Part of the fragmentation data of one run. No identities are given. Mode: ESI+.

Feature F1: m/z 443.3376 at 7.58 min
ions:
- [95.0902, 6]
- [107.0895, 7]
- [109.1066, 7]
- [119.0882, 6]
- [121.1068, 7]
- [123.1225, 7]
- [147.1205, 10]
- [161.1383, 8]
- [163.1519, 8]
- [165.0936, 14]
- [175.1519, 9]
- [177.1675, 6]
- [203.1831, 7]
- [443.3372, 100]

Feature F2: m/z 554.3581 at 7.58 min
ions:
- [117.0602, 2]
- [117.0931, 3]
- [131.0755, 3]
- [133.0903, 2]
- [251.0859, 2]
- [313.2162, 2]
- [331.1759, 2]
- [493.9977, 2]
- [496.6635, 2]
- [518.3531, 2]
- [525.3548, 3]
- [525.8570, 3]
- [554.3568, 100]

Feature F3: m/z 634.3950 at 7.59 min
ions:
- [87.0495, 2]
- [103.0812, 3]
- [117.0957, 4]
- [131.0739, 20]
- [361.1829, 2]
- [385.2204, 3]
- [598.3870, 19]
- [598.8809, 18]
- [599.3832, 7]
- [605.3911, 3]
- [631.3947, 9]
- [631.4572, 3]
- [631.8923, 5]
- [634.3942, 100]

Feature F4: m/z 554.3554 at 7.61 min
ions:
- [87.0461, 3]
- [184.0809, 2]
- [331.1712, 2]
- [389.2193, 2]
- [447.2947, 2]
- [525.3494, 6]
- [525.8584, 2]
- [526.3583, 2]
- [554.3566, 100]

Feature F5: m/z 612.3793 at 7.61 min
ions:
- [103.0425, 3]
- [103.0798, 4]
- [131.0755, 13]
- [142.9427, 4]
- [189.1135, 2]
- [375.1990, 2]
- [403.2391, 2]
- [547.8746, 3]
- [576.3693, 24]
- [576.8717, 22]
- [577.3698, 6]
- [583.3727, 2]
- [609.3720, 5]
- [612.3811, 100]

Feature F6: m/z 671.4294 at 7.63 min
ions:
- [103.0807, 1]
- [117.0955, 4]
- [131.0750, 5]
- [157.1293, 1]
- [175.1349, 3]
- [230.1222, 1]
- [313.2042, 1]
- [545.3755, 1]
- [635.4145, 4]
- [635.9247, 3]
- [636.4010, 1]
- [642.4216, 1]
- [642.9206, 2]
- [671.4296, 100]

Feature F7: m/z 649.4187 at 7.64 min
ions:
- [89.0674, 2]
- [117.0951, 2]
- [131.0751, 8]
- [133.0878, 1]
- [175.1340, 2]
- [177.1182, 2]
- [255.1612, 1]
- [613.4068, 7]
- [613.9075, 7]
- [614.4103, 6]
- [620.9133, 2]
- [647.4080, 2]
- [649.4147, 100]

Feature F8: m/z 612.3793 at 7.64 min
ions:
- [103.0412, 4]
- [117.0936, 3]
- [131.0743, 16]
- [133.0900, 4]
- [142.9431, 4]
- [261.2280, 3]
- [547.8709, 3]
- [552.6962, 4]
- [576.3686, 32]
- [576.8678, 15]
- [577.3712, 9]
- [609.3792, 4]
- [609.8626, 6]
- [612.3774, 100]

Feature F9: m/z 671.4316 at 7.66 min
ions:
- [103.0449, 1]
- [117.0948, 3]
- [131.0737, 3]
- [157.1268, 1]
- [175.1373, 5]
- [348.2902, 4]
- [391.1913, 1]
- [565.3216, 2]
- [623.3578, 2]
- [635.4125, 1]
- [635.9103, 2]
- [642.4270, 3]
- [642.9286, 1]
- [671.4286, 100]

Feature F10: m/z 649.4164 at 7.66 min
ions:
- [103.0429, 2]
- [115.0797, 1]
- [117.0946, 3]
- [131.0729, 2]
- [175.1377, 3]
- [233.1793, 2]
- [326.3080, 2]
- [579.3347, 1]
- [613.4058, 4]
- [613.9067, 2]
- [620.4133, 2]
- [637.3762, 2]
- [647.4470, 1]
- [649.4151, 100]

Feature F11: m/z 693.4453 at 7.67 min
ions:
- [117.0940, 4]
- [131.0735, 2]
- [157.1081, 2]
- [175.1358, 5]
- [233.1782, 2]
- [377.1757, 2]
- [493.2626, 1]
- [609.3433, 2]
- [657.3992, 2]
- [664.9303, 2]
- [667.3928, 2]
- [690.4529, 2]
- [691.4462, 2]
- [693.4424, 100]

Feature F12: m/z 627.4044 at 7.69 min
ions:
- [103.0423, 1]
- [117.0944, 2]
- [131.0722, 2]
- [147.0673, 1]
- [175.1350, 2]
- [233.1792, 2]
- [361.1893, 1]
- [419.2266, 1]
- [420.2213, 1]
- [591.3918, 1]
- [591.8950, 1]
- [593.3512, 1]
- [598.4029, 2]
- [627.4028, 100]

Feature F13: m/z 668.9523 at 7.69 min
ions:
- [103.0425, 35]
- [117.0950, 84]
- [131.0744, 28]
- [175.1367, 48]
- [233.1778, 29]
- [333.1568, 25]
- [348.2905, 71]
- [507.2767, 25]
- [623.3731, 29]
- [642.4281, 34]
- [642.9257, 47]
- [665.4383, 100]
- [665.9453, 39]
- [667.3983, 32]

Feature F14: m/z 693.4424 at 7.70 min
ions:
- [103.0423, 2]
- [117.0942, 3]
- [157.1105, 2]
- [175.1375, 4]
- [331.2109, 1]
- [429.2842, 2]
- [435.2182, 1]
- [551.2980, 2]
- [610.3426, 1]
- [657.4297, 4]
- [667.3928, 3]
- [690.4482, 2]
- [691.4500, 2]
- [693.4404, 100]

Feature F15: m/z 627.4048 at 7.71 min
ions:
- [103.0429, 2]
- [117.0954, 3]
- [131.0731, 1]
- [175.1372, 2]
- [313.1994, 1]
- [361.1819, 2]
- [419.2273, 1]
- [447.2855, 1]
- [477.2674, 2]
- [535.3107, 2]
- [593.3502, 1]
- [598.3969, 2]
- [598.9016, 1]
- [627.4039, 100]

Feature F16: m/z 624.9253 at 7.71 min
ions:
- [103.0436, 29]
- [108.0901, 27]
- [117.0954, 63]
- [175.1387, 42]
- [233.1764, 26]
- [419.2289, 28]
- [477.2690, 36]
- [535.3153, 35]
- [591.3951, 32]
- [598.4014, 39]
- [598.9050, 33]
- [621.4127, 40]
- [622.0279, 100]
- [623.0391, 25]

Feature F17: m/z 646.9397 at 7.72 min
ions:
- [103.0428, 27]
- [117.0956, 100]
- [157.1244, 23]
- [175.1367, 54]
- [233.1787, 40]
- [347.1711, 26]
- [389.2521, 20]
- [405.2156, 26]
- [463.2635, 23]
- [471.3864, 53]
- [620.4193, 33]
- [620.9193, 28]
- [643.4254, 43]
- [643.9258, 22]

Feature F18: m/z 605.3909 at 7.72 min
ions:
- [103.0427, 2]
- [117.0956, 4]
- [131.0754, 1]
- [165.0963, 7]
- [175.1372, 2]
- [317.1611, 2]
- [375.2002, 2]
- [547.3694, 2]
- [549.3191, 1]
- [569.3826, 2]
- [576.3817, 3]
- [602.0536, 3]
- [603.4099, 1]
- [605.3896, 100]

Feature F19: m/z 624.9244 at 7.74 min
ions:
- [99.0855, 20]
- [117.0959, 70]
- [157.1266, 23]
- [175.1364, 54]
- [317.1819, 26]
- [389.2528, 28]
- [419.2269, 21]
- [477.2675, 21]
- [535.3130, 21]
- [593.3566, 23]
- [598.3973, 33]
- [598.9016, 46]
- [621.4153, 62]
- [622.0350, 100]

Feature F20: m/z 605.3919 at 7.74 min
ions:
- [108.0899, 1]
- [117.0949, 5]
- [161.0846, 1]
- [165.0963, 8]
- [175.1358, 2]
- [233.1822, 2]
- [433.2437, 2]
- [491.2786, 3]
- [547.3682, 2]
- [547.7036, 2]
- [576.3931, 3]
- [602.0538, 2]
- [602.3874, 2]
- [605.3911, 100]

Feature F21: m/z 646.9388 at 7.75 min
ions:
- [117.0949, 24]
- [175.1356, 23]
- [233.1767, 11]
- [331.2271, 20]
- [332.2319, 11]
- [335.2594, 100]
- [371.2445, 13]
- [471.3870, 29]
- [521.2938, 17]
- [579.3355, 21]
- [620.9227, 13]
- [637.3813, 20]
- [643.4299, 38]
- [643.9230, 20]

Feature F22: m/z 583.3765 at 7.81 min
ions:
- [117.0925, 3]
- [131.0769, 3]
- [233.1822, 2]
- [270.3162, 2]
- [447.2570, 2]
- [447.2901, 2]
- [528.0044, 2]
- [528.3517, 2]
- [547.3549, 2]
- [554.3781, 6]
- [554.8724, 3]
- [563.3412, 2]
- [583.3769, 100]

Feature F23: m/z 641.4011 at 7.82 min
ions:
- [81.0333, 3]
- [99.0863, 4]
- [117.0964, 5]
- [131.0732, 12]
- [175.1376, 3]
- [331.2201, 4]
- [405.2092, 3]
- [605.3898, 25]
- [605.8884, 10]
- [606.3947, 8]
- [638.4001, 7]
- [638.8990, 4]
- [639.3895, 9]
- [641.4031, 100]

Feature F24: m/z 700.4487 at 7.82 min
ions:
- [99.0848, 2]
- [103.0440, 3]
- [103.0804, 2]
- [117.0953, 2]
- [131.0744, 8]
- [175.1412, 4]
- [184.0794, 2]
- [186.1280, 3]
- [233.1794, 3]
- [291.2172, 2]
- [664.4366, 6]
- [664.9415, 5]
- [665.4489, 3]
- [700.4488, 100]

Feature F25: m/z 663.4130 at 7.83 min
ions:
- [99.0852, 5]
- [103.0813, 4]
- [117.0979, 4]
- [131.0757, 18]
- [335.2547, 6]
- [348.2905, 5]
- [385.2218, 4]
- [627.4021, 22]
- [627.9048, 15]
- [660.4009, 7]
- [660.9058, 4]
- [661.4249, 6]
- [663.4130, 100]

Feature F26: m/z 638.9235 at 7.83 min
ions:
- [115.0826, 15]
- [117.0937, 19]
- [131.0750, 81]
- [519.3319, 12]
- [576.7180, 11]
- [605.3900, 100]
- [605.8878, 71]
- [606.4097, 15]
- [635.3876, 23]
- [635.4167, 25]
- [635.8973, 22]
- [636.4338, 15]

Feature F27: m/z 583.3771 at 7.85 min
ions:
- [117.0953, 2]
- [131.0746, 2]
- [157.1071, 2]
- [175.1354, 3]
- [233.1759, 2]
- [331.1754, 2]
- [389.2168, 2]
- [447.2553, 2]
- [505.3081, 2]
- [554.3698, 5]
- [563.3503, 3]
- [583.3749, 100]

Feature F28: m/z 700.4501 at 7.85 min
ions:
- [89.0640, 2]
- [103.0436, 2]
- [117.0957, 6]
- [131.0746, 3]
- [157.1077, 2]
- [175.1358, 5]
- [233.1797, 2]
- [331.2117, 1]
- [389.2533, 2]
- [391.1970, 2]
- [623.3686, 2]
- [664.4279, 1]
- [671.9398, 2]
- [700.4508, 100]

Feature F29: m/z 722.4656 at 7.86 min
ions:
- [103.0419, 2]
- [117.0950, 5]
- [157.1068, 3]
- [157.1255, 2]
- [175.1363, 5]
- [177.1173, 2]
- [186.1284, 2]
- [215.1510, 2]
- [233.1783, 2]
- [377.1861, 2]
- [435.2257, 2]
- [493.2682, 2]
- [693.4572, 2]
- [722.4630, 100]

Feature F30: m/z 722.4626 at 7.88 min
ions:
- [117.0952, 6]
- [131.0779, 2]
- [157.1271, 2]
- [175.1375, 5]
- [186.1256, 2]
- [233.1802, 2]
- [313.2011, 2]
- [331.2125, 2]
- [389.2600, 1]
- [435.2203, 3]
- [493.2689, 2]
- [551.3093, 2]
- [667.3843, 2]
- [722.4634, 100]

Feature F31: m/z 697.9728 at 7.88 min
ions:
- [117.0951, 100]
- [131.0729, 26]
- [175.1367, 53]
- [233.1784, 25]
- [313.2003, 22]
- [333.1566, 22]
- [389.2521, 22]
- [449.2351, 25]
- [507.2828, 25]
- [623.3640, 23]
- [671.4427, 22]
- [671.9481, 32]
- [694.4599, 66]
- [694.9612, 24]

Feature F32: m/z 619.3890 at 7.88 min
ions:
- [117.0961, 3]
- [131.0749, 18]
- [554.3608, 4]
- [583.3773, 25]
- [583.8818, 21]
- [584.3818, 5]
- [590.3898, 3]
- [590.8796, 2]
- [616.3745, 2]
- [617.3887, 2]
- [619.3854, 100]

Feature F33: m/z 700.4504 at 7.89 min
ions:
- [117.0949, 4]
- [131.0753, 1]
- [157.1084, 2]
- [157.1251, 2]
- [175.1346, 2]
- [186.1296, 2]
- [233.1786, 2]
- [313.2013, 2]
- [389.2493, 2]
- [449.2356, 2]
- [507.2770, 2]
- [565.3181, 2]
- [623.3583, 2]
- [700.4507, 100]

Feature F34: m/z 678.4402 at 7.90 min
ions:
- [103.0423, 2]
- [117.0947, 5]
- [131.0733, 2]
- [175.1361, 5]
- [233.1809, 1]
- [313.2014, 2]
- [463.2558, 2]
- [487.3250, 1]
- [521.2921, 1]
- [637.3754, 2]
- [638.3917, 1]
- [649.4290, 1]
- [649.9333, 2]
- [678.4381, 100]

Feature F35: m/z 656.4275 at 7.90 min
ions:
- [99.0838, 2]
- [103.0437, 2]
- [117.0951, 4]
- [175.1372, 2]
- [186.1300, 2]
- [233.1803, 2]
- [313.2027, 2]
- [389.2527, 2]
- [419.2245, 2]
- [535.3045, 2]
- [593.3563, 2]
- [627.4150, 2]
- [627.9289, 2]
- [656.4232, 100]

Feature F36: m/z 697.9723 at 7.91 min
ions:
- [117.0940, 100]
- [175.1377, 42]
- [233.1787, 28]
- [313.2043, 26]
- [333.1552, 21]
- [367.1959, 67]
- [368.1998, 34]
- [389.2539, 24]
- [449.2392, 21]
- [507.2811, 20]
- [671.4507, 22]
- [681.4013, 21]
- [694.4675, 87]
- [694.9634, 40]

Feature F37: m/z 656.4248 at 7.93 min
ions:
- [103.0441, 1]
- [117.0940, 4]
- [131.0735, 2]
- [172.0928, 2]
- [175.1351, 2]
- [233.1783, 2]
- [361.1831, 2]
- [419.2289, 2]
- [477.2688, 2]
- [535.3097, 2]
- [593.3537, 2]
- [627.4231, 2]
- [651.3917, 3]
- [656.4237, 100]

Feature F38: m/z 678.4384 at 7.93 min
ions:
- [103.0442, 2]
- [117.0953, 5]
- [131.0756, 2]
- [175.1354, 3]
- [186.1277, 2]
- [233.1764, 2]
- [255.1610, 2]
- [313.2012, 2]
- [405.2151, 2]
- [521.2911, 2]
- [579.3386, 2]
- [649.4326, 3]
- [650.4478, 2]
- [678.4374, 100]

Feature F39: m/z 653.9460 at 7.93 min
ions:
- [115.0791, 28]
- [117.0951, 100]
- [131.0750, 26]
- [175.1349, 56]
- [233.1791, 35]
- [419.2285, 25]
- [477.2683, 32]
- [593.3381, 24]
- [627.4174, 23]
- [627.9185, 26]
- [650.4393, 34]
- [650.9503, 22]
- [651.3975, 36]
- [652.3865, 26]

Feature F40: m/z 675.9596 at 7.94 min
ions:
- [103.0419, 32]
- [115.0784, 38]
- [117.0941, 80]
- [163.0982, 30]
- [175.1374, 56]
- [194.1069, 32]
- [405.2075, 34]
- [447.3004, 32]
- [637.3774, 42]
- [649.4332, 49]
- [672.4552, 100]
- [672.9508, 72]
- [673.3959, 32]
- [674.3890, 33]

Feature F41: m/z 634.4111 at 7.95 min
ions:
- [87.0460, 1]
- [103.0426, 2]
- [108.0889, 2]
- [117.0959, 2]
- [161.0875, 1]
- [175.1374, 2]
- [433.2407, 2]
- [447.2921, 2]
- [491.2785, 2]
- [576.7236, 2]
- [605.4084, 3]
- [605.9075, 2]
- [631.4047, 1]
- [634.4103, 100]

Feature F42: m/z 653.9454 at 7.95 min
ions:
- [103.0420, 49]
- [117.0952, 100]
- [175.1368, 57]
- [233.1788, 37]
- [331.2109, 39]
- [361.1863, 53]
- [419.2321, 55]
- [477.2689, 64]
- [593.3555, 34]
- [627.4237, 34]
- [627.9214, 36]
- [650.4368, 100]
- [650.9412, 36]
- [651.4009, 55]

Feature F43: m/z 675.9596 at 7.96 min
ions:
- [115.0812, 33]
- [117.0958, 74]
- [131.0736, 39]
- [157.1118, 46]
- [175.1389, 55]
- [186.1269, 36]
- [233.1778, 39]
- [405.2083, 35]
- [463.2487, 46]
- [521.2963, 50]
- [649.4435, 44]
- [672.4480, 100]
- [672.9454, 87]
- [674.3980, 34]

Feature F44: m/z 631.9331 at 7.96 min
ions:
- [117.0949, 100]
- [175.1370, 99]
- [233.1775, 79]
- [375.2019, 55]
- [433.2422, 57]
- [447.2951, 43]
- [491.2890, 50]
- [549.3220, 47]
- [605.4007, 86]
- [605.9085, 43]
- [628.4313, 70]
- [628.9241, 39]
- [629.4136, 35]
- [630.3793, 58]

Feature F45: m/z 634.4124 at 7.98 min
ions:
- [117.0944, 2]
- [175.1362, 2]
- [313.2049, 2]
- [331.2138, 2]
- [433.2420, 2]
- [491.2787, 2]
- [576.7155, 2]
- [577.0569, 2]
- [605.4061, 3]
- [605.9113, 3]
- [607.3669, 3]
- [631.3980, 2]
- [632.4178, 2]
- [634.4095, 100]

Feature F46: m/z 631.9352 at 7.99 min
ions:
- [103.0430, 100]
- [117.0951, 63]
- [133.0897, 63]
- [157.1248, 65]
- [175.1376, 69]
- [233.1764, 60]
- [375.2021, 94]
- [433.2411, 61]
- [576.7089, 47]
- [605.9059, 46]
- [607.3693, 67]
- [628.4247, 79]
- [628.9254, 56]
- [630.3898, 64]

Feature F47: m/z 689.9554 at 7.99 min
ions:
- [89.0644, 17]
- [115.0811, 26]
- [117.0958, 22]
- [131.0732, 100]
- [175.1359, 31]
- [372.2388, 15]
- [650.4338, 38]
- [656.4232, 56]
- [656.9207, 42]
- [657.4222, 15]
- [681.4166, 15]
- [686.4355, 37]
- [686.9219, 25]
- [687.4406, 17]

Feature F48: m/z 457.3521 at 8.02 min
ions:
- [95.0910, 5]
- [163.1491, 6]
- [165.0934, 26]
- [457.3522, 100]

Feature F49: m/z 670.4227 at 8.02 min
ions:
- [103.0423, 4]
- [117.0925, 7]
- [131.0741, 18]
- [175.1345, 4]
- [367.2005, 4]
- [610.7395, 5]
- [611.0696, 9]
- [634.4114, 17]
- [634.9085, 15]
- [635.4081, 8]
- [637.3979, 4]
- [667.4193, 8]
- [668.4072, 7]
- [670.4225, 100]

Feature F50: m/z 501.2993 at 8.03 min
ions:
- [197.0838, 3]
- [498.3651, 2]
- [499.3424, 61]
- [501.2997, 100]

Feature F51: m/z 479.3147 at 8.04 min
ions:
- [97.1054, 8]
- [109.1050, 7]
- [133.1021, 9]
- [135.1213, 9]
- [147.1187, 9]
- [149.0998, 10]
- [165.0957, 82]
- [175.1534, 9]
- [187.0797, 15]
- [191.1091, 17]
- [205.1236, 11]
- [477.2341, 9]
- [477.2988, 26]
- [479.3151, 100]

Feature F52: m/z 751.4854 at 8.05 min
ions:
- [103.0437, 3]
- [117.0958, 7]
- [131.0742, 2]
- [157.1250, 4]
- [175.1362, 7]
- [186.1271, 3]
- [233.1783, 2]
- [313.2009, 2]
- [331.2114, 2]
- [493.2606, 2]
- [667.3882, 3]
- [711.9659, 5]
- [725.4343, 2]
- [751.4849, 100]

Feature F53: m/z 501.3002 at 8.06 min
ions:
- [481.3323, 3]
- [499.3411, 100]
- [501.2989, 71]

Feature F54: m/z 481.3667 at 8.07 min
ions:
- [135.1225, 5]
- [165.0948, 10]
- [187.0798, 7]
- [191.1081, 4]
- [199.0855, 4]
- [257.0778, 4]
- [321.2792, 14]
- [395.2926, 6]
- [451.3573, 5]
- [479.2640, 5]
- [479.3146, 49]
- [479.3526, 37]
- [481.3654, 100]

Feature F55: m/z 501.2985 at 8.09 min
ions:
- [481.3313, 4]
- [498.3695, 4]
- [499.2853, 14]
- [499.3422, 100]
- [501.3000, 85]

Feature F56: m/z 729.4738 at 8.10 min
ions:
- [99.0847, 3]
- [115.0811, 2]
- [117.0944, 7]
- [157.1071, 3]
- [175.1367, 7]
- [186.1274, 3]
- [233.1799, 3]
- [389.2525, 3]
- [391.1937, 2]
- [447.2920, 3]
- [507.2770, 3]
- [565.3215, 3]
- [681.4074, 2]
- [729.4713, 100]

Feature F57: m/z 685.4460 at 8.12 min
ions:
- [103.0446, 2]
- [115.0792, 2]
- [117.0959, 6]
- [157.1280, 2]
- [175.1382, 4]
- [186.1245, 2]
- [233.1779, 2]
- [361.1833, 2]
- [447.2939, 2]
- [477.2743, 2]
- [535.3077, 3]
- [593.3443, 2]
- [651.3890, 2]
- [685.4449, 100]

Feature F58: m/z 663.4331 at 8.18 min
ions:
- [117.0962, 3]
- [157.1245, 2]
- [175.1375, 5]
- [317.1537, 2]
- [375.2010, 2]
- [389.2498, 2]
- [433.2383, 2]
- [447.2967, 2]
- [491.2811, 2]
- [549.3195, 2]
- [634.9271, 2]
- [660.4161, 1]
- [661.4576, 3]
- [663.4309, 100]

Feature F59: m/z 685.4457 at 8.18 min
ions:
- [115.0791, 3]
- [117.0956, 3]
- [157.1064, 2]
- [157.1272, 2]
- [175.1371, 4]
- [205.1099, 3]
- [233.1779, 3]
- [331.2113, 2]
- [389.2533, 2]
- [419.2195, 3]
- [477.2691, 3]
- [593.3438, 3]
- [625.4089, 2]
- [685.4447, 100]

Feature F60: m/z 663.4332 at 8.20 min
ions:
- [87.0487, 3]
- [103.0456, 5]
- [115.0800, 4]
- [117.0953, 5]
- [157.1063, 3]
- [175.1357, 4]
- [389.2568, 3]
- [433.2410, 3]
- [447.3042, 3]
- [491.2896, 3]
- [660.4184, 3]
- [661.3920, 3]
- [661.4631, 4]
- [663.4326, 100]

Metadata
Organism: Mus musculus
MS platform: impact
Study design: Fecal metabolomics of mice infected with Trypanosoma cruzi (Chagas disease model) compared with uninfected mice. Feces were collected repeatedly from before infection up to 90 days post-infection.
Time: day 21 post-infection
Treatment: Trypanosoma cruzi infection (CL+Luc)
Health: Chagas disease (infected)
Latitude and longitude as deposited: 32.84 N, 117.26 W
Infection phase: post
Extract: 50% methanol
Material: feces
Method: LC-MS C18 positive ESI, maXis Impact
MassIVE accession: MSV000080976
